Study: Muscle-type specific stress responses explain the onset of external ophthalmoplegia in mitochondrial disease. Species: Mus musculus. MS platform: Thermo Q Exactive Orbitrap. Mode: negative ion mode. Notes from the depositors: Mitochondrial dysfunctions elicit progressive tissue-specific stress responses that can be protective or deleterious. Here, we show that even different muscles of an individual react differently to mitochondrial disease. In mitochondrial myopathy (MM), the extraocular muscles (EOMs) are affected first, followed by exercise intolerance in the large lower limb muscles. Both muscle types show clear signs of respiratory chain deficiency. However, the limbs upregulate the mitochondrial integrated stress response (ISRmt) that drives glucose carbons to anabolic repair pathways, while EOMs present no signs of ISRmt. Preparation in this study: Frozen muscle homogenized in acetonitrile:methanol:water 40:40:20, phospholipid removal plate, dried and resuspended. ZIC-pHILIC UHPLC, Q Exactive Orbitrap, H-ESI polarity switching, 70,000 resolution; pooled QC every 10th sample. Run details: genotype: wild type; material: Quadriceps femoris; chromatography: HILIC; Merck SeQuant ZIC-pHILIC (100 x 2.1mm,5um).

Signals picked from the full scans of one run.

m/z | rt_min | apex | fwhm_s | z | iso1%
60.009 | 23.26 | 5.2e7 | 16 | - | -
60.992 | 23.28 | 1.2e7 | 18 | - | -
60.995 | 23.30 | 9.2e6 | 5 | - | -
61.006 | 23.32 | 1.0e7 | 12 | - | -
60.993 | 23.36 | 1.5e7 | 28 | - | -
60.993 | 23.40 | 1.3e9 | 5 | - | -
89.025 | 23.42 | 1.8e7 | 15 | - | -
61.006 | 23.46 | 1.0e7 | 18 | - | -
60.980 | 23.46 | 9.9e6 | 7 | - | -
60.993 | 23.50 | 1.3e9 | 8 | 1 | 1
60.993 | 23.58 | 1.3e9 | 7 | - | -
62.997 | 23.64 | 9.8e6 | 5 | - | -
60.981 | 23.64 | 9.6e6 | 7 | - | -
61.996 | 23.66 | 1.7e7 | 12 | - | -
60.980 | 23.68 | 9.3e6 | 8 | - | -
89.025 | 23.74 | 1.8e7 | 6 | - | -
60.993 | 23.76 | 1.3e9 | 6 | - | -
60.009 | 23.76 | 5.6e7 | 10 | - | -
60.993 | 23.80 | 1.2e9 | 5 | - | -
